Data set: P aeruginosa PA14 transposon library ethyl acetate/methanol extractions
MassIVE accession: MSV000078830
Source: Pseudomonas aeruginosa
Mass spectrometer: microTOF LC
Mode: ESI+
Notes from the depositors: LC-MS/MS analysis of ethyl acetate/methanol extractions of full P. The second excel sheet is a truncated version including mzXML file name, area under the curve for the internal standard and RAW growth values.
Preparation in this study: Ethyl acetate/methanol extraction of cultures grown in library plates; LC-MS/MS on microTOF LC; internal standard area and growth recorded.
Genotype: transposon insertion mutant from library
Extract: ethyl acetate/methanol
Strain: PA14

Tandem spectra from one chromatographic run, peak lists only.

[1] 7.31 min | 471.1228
High, > 30 %: m/z 172.115
Mid, 10–30 %: m/z 116.056 174.110 469.377
Low, ≤ 10 %: m/z 134.025 173.117 243.072 284.224 286.038 302.199 313.223 328.326 368.349 395.368

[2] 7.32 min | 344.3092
High, > 30 %: m/z 328.260 329.271
Mid, 10–30 %: m/z 149.112 202.123 230.155 244.167 246.183 287.165 314.254 328.049 330.293 331.278 342.321

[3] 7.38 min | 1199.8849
High, > 30 %: m/z 537.396
Mid, 10–30 %: m/z 538.398 685.435
Low, ≤ 10 %: m/z 539.397 540.396 686.438 687.439

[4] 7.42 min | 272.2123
High, > 30 %: m/z 159.067 172.069 184.076 185.077 270.185
Mid, 10–30 %: m/z 154.150 168.096 173.091 186.090 270.330

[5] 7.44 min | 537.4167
High, > 30 %: m/z 258.157 278.693 355.271 369.204 370.779 388.790 424.398 441.227 482.196 497.262 534.421 535.337

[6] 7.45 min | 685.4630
High, > 30 %: m/z 152.138 195.083 243.946 288.200 330.152 355.199 582.361 645.363 659.720

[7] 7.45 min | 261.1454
High, > 30 %: m/z 147.063 159.068 175.061 188.069
Mid, 10–30 %: m/z 130.061 146.068 148.078 158.060 162.060 173.096 176.069 177.072 187.089 191.088

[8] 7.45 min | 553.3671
High, > 30 %: m/z 497.278 498.277
Mid, 10–30 %: m/z 441.204 550.615 551.637
Low, ≤ 10 %: m/z 129.996 158.959 260.166 385.141 442.211 499.285 515.288 538.315 551.348

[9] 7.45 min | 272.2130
High, > 30 %: m/z 159.070 173.082 184.078 185.078 270.188
Mid, 10–30 %: m/z 147.062 167.072 168.079 169.105 172.075 183.076 188.078 214.124 258.186

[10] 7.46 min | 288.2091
High, > 30 %: m/z 175.062 186.057 188.070 286.182
Mid, 10–30 %: m/z 147.074 159.063 173.074 174.048 176.062 184.072 187.063
Low, ≤ 10 %: m/z 129.075 160.075 216.106

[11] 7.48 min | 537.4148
High, > 30 %: m/z 216.087 258.152 260.166 284.168 293.135 301.178 369.216 391.219 392.219 405.224 453.371 475.347 496.351 534.402

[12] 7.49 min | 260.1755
High, > 30 %: m/z 147.068 175.066 186.062
Mid, 10–30 %: m/z 159.067 174.052 176.068 189.093 198.094 202.080 258.146
Low, ≤ 10 %: m/z 133.074 162.051 187.056 248.165

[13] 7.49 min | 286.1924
High, > 30 %: m/z 147.063 175.063 176.065 184.069 186.053 187.058 242.147
Mid, 10–30 %: m/z 146.059 148.940 159.072 174.056 187.992 188.068 198.094

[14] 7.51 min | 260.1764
High, > 30 %: m/z 146.060 147.065 158.060 159.069 162.058 175.063 188.068 258.180
Mid, 10–30 %: m/z 119.073 148.077 160.078 174.048 176.063 189.075

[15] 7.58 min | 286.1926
High, > 30 %: m/z 175.062 186.060 200.068
Mid, 10–30 %: m/z 130.068 158.092 159.063 160.070 162.052 174.053 183.059 187.065 188.073 198.094 243.130

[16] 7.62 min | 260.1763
High, > 30 %: m/z 146.059 159.065 175.062 176.060
Mid, 10–30 %: m/z 105.032 133.051 147.062 162.060 163.084 172.069 174.048 186.064 188.066 243.150

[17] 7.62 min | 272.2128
High, > 30 %: m/z 159.068 172.073 184.076 185.086 186.091 270.181
Mid, 10–30 %: m/z 160.075 173.078 175.067 192.801 198.087 254.084 256.090
Low, ≤ 10 %: m/z 140.045

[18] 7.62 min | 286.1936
High, > 30 %: m/z 146.061 175.059 186.057
Mid, 10–30 %: m/z 133.059 158.060 159.071 160.078 172.073 176.068 188.071 189.075 201.084 202.085 261.298

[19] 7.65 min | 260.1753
High, > 30 %: m/z 147.067 175.064 188.068
Mid, 10–30 %: m/z 131.052 146.060 159.064 160.086 173.082 176.072 177.071 187.065 189.078 199.100 258.158

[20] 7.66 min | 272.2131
High, > 30 %: m/z 159.067 184.076 185.084 270.185
Mid, 10–30 %: m/z 172.077 187.091 228.132
Low, ≤ 10 %: m/z 168.079 173.090 175.057 183.110 186.089 198.085 200.091

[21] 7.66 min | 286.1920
High, > 30 %: m/z 159.071 175.065 184.080 186.057 188.073 202.079
Mid, 10–30 %: m/z 146.055 147.067 162.052 168.079 174.083 176.070 198.092 284.326

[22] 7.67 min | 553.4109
High, > 30 %: m/z 313.182
Mid, 10–30 %: m/z 314.183
Low, ≤ 10 %: m/z 159.063 234.199 259.909 263.201 270.186 298.342 312.179 315.184 331.218 428.477 550.634 551.635

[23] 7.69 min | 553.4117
High, > 30 %: m/z 313.180
Mid, 10–30 %: m/z 314.183
Low, ≤ 10 %: m/z 263.196 264.191 268.164 270.186 299.366 312.173 315.179 319.172 476.306 493.089 550.628 551.634

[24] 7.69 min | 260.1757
High, > 30 %: m/z 159.068 175.062
Mid, 10–30 %: m/z 120.041 130.069 147.063 160.062 162.052 176.065 186.085 188.072 189.081 202.088 242.197 258.158

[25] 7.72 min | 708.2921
High, > 30 %: m/z 667.234 668.235 669.233
Mid, 10–30 %: m/z 433.119
Low, ≤ 10 %: m/z 299.026 317.039 333.053 383.087 399.087 415.107 651.205 670.231 671.217 685.248

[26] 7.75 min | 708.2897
High, > 30 %: m/z 667.235 668.242 669.232
Mid, 10–30 %: m/z 317.034 333.029 335.071 383.082 417.132 433.117 651.208 652.209 653.202 670.219
Low, ≤ 10 %: m/z 595.143

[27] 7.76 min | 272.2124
High, > 30 %: m/z 159.067 172.077 184.076 185.085 270.187
Mid, 10–30 %: m/z 158.100 160.078 168.079 173.074 175.067 180.070 183.067 198.085
Low, ≤ 10 %: m/z 145.057

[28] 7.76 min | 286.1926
High, > 30 %: m/z 175.064 186.061 188.072 190.085 234.745 239.151
Mid, 10–30 %: m/z 91.055 147.063 155.069 171.059 176.061 187.062 227.074 270.182

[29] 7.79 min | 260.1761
High, > 30 %: m/z 159.067 175.063 258.142
Mid, 10–30 %: m/z 144.048 146.076 147.069 173.082 176.066 187.066 188.072 202.089 244.135 258.288
Low, ≤ 10 %: m/z 186.098

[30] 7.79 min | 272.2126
High, > 30 %: m/z 159.069 184.076 270.185
Mid, 10–30 %: m/z 160.071 168.079 172.074 173.082 185.085 186.089
Low, ≤ 10 %: m/z 147.071 174.081 175.067 188.077 213.109

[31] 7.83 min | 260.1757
High, > 30 %: m/z 147.069 175.062
Mid, 10–30 %: m/z 148.070 159.076 160.070 162.057 172.069 176.065 188.073 247.132
Low, ≤ 10 %: m/z 104.087 146.060 186.061 187.047

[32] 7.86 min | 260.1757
High, > 30 %: m/z 147.065 159.068 172.080 175.064 176.070 186.056 188.073
Mid, 10–30 %: m/z 130.069 142.180 146.052 173.082 174.048 190.085 195.074

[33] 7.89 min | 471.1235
High, > 30 %: m/z 116.055 172.115
Mid, 10–30 %: m/z 117.057 173.119 208.068 286.046 287.174 288.184 369.368 468.467 469.368
Low, ≤ 10 %: m/z 106.948 204.087 288.039

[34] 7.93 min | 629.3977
High, > 30 %: m/z 158.967 219.077 240.958 269.031 284.243 287.034 346.162 425.172 574.791 604.006 626.406

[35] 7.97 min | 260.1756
High, > 30 %: m/z 147.063 175.064
Mid, 10–30 %: m/z 146.055 159.072 163.068 173.082 174.048 176.069 186.050 188.069 189.079 204.096 243.190 258.130

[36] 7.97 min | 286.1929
High, > 30 %: m/z 175.062 183.102 186.057 188.078
Mid, 10–30 %: m/z 130.069 158.854 172.081 173.074 176.064 184.088 198.094 200.082 242.187 271.168

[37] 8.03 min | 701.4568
High, > 30 %: m/z 90.978 226.953 244.145 646.363
Mid, 10–30 %: m/z 158.964 173.074 260.156 283.771 304.184 362.929 432.114 630.515 645.359 664.460

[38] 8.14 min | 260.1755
High, > 30 %: m/z 147.079 159.063 175.065 188.068
Mid, 10–30 %: m/z 130.069 146.060 160.062 186.092 187.056 258.172

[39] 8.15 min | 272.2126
High, > 30 %: m/z 159.068 184.076 185.080 270.189
Mid, 10–30 %: m/z 160.062 172.072 173.074 175.059 183.085 186.085 198.121

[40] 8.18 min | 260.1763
High, > 30 %: m/z 119.073 159.066 172.069 173.074 175.064 176.067 186.090 188.072 229.086
Mid, 10–30 %: m/z 189.076 245.142 258.161

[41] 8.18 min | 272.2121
High, > 30 %: m/z 159.069 172.076 184.079 185.085 270.187
Mid, 10–30 %: m/z 147.063 168.087 169.081 186.091 200.064 226.125
Low, ≤ 10 %: m/z 173.091 198.095

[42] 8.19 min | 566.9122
High, > 30 %: m/z 226.950
Mid, 10–30 %: m/z 158.964 525.416
Low, ≤ 10 %: m/z 140.959 159.072 210.095 228.959 267.017 312.207 465.449 497.431 523.397

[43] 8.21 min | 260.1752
High, > 30 %: m/z 129.053 133.052 146.068 159.065 175.064 177.080 178.176 190.085 199.110 258.165
Mid, 10–30 %: m/z 173.091 186.055 188.080 198.095

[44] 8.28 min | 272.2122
High, > 30 %: m/z 159.069 172.075 184.076 185.081 270.184
Mid, 10–30 %: m/z 160.070 173.086 176.089 181.098 186.085 187.074 189.058 214.134
Low, ≤ 10 %: m/z 144.087

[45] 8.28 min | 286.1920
High, > 30 %: m/z 146.062 158.060 162.057 171.067 175.063 176.072 185.083 186.058 188.066 189.076 190.059 198.091 202.107 213.100

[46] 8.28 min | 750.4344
High, > 30 %: m/z 709.376 711.381
Mid, 10–30 %: m/z 693.354 710.379 712.375
Low, ≤ 10 %: m/z 226.966 272.209 345.132 387.208 401.152 579.355 694.360 695.337 710.802

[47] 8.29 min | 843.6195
High, > 30 %: m/z 755.496 756.495
Mid, 10–30 %: m/z 158.965 215.077 243.140 728.520
Low, ≤ 10 %: m/z 226.955 259.145 260.146 274.168 367.179 378.912 625.962 701.438

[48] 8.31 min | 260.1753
High, > 30 %: m/z 147.073 159.066 175.064
Mid, 10–30 %: m/z 119.073 146.060 160.038 172.076 176.066 177.072 188.067 202.085 244.165

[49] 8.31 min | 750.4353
High, > 30 %: m/z 709.375 710.380 711.377
Mid, 10–30 %: m/z 693.350 712.384
Low, ≤ 10 %: m/z 122.097 286.182 441.292 677.322 692.469 694.362 695.337 696.371 713.376

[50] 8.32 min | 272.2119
High, > 30 %: m/z 159.069 168.079 184.077 185.084 186.090 198.086 270.190
Mid, 10–30 %: m/z 130.069 160.086 172.081 175.067 195.145 197.082 232.010

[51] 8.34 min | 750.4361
High, > 30 %: m/z 709.381 710.386 711.380
Low, ≤ 10 %: m/z 351.090 371.148 406.007 487.175 544.232 632.434 653.318 693.351 694.333 695.359 712.386

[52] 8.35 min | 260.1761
High, > 30 %: m/z 147.071 175.064
Mid, 10–30 %: m/z 104.035 146.060 148.070 161.088 172.957 186.029 186.090 187.061 188.075 202.080 258.155
Low, ≤ 10 %: m/z 158.060

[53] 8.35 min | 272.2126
High, > 30 %: m/z 184.079 185.083 270.182
Mid, 10–30 %: m/z 116.149 158.068 159.070 160.072 162.060 172.080 256.172 259.098
Low, ≤ 10 %: m/z 168.082 173.091 175.067

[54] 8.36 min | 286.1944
High, > 30 %: m/z 130.062 146.068 159.068 162.060 175.063 176.064 184.078 186.059 188.069 230.130 284.332
Mid, 10–30 %: m/z 198.101 199.092 200.109

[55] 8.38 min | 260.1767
High, > 30 %: m/z 128.063 130.062 147.073 159.072 162.054 175.061 188.072 189.067
Mid, 10–30 %: m/z 172.069 176.074 187.056 203.096 242.177

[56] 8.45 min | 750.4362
High, > 30 %: m/z 709.382 710.387 711.379
Mid, 10–30 %: m/z 693.349 712.380
Low, ≤ 10 %: m/z 226.950 258.155 260.167 288.180 387.204 433.109 631.427 694.343 695.338

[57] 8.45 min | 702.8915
High, > 30 %: m/z 226.952
Mid, 10–30 %: m/z 158.964 362.934
Low, ≤ 10 %: m/z 90.979 217.097 249.251 294.943 373.941 391.018 430.918 502.877 567.122 645.392 658.452

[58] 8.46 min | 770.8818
High, > 30 %: m/z 226.951 362.927
Mid, 10–30 %: m/z 158.963 294.942 430.911
Low, ≤ 10 %: m/z 90.979 137.111 227.954 260.156 270.235 272.222 295.947 480.127 566.894

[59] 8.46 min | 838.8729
High, > 30 %: m/z 226.951 430.915
Mid, 10–30 %: m/z 158.964 294.938 362.925
Low, ≤ 10 %: m/z 227.944 228.942 291.359 297.737 364.930 437.805 493.360 498.901 634.845

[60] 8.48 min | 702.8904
High, > 30 %: m/z 158.963 226.951
Mid, 10–30 %: m/z 294.946 362.929
Low, ≤ 10 %: m/z 90.970 155.896 159.970 169.089 239.240 296.968 366.911 430.911 431.903 473.099
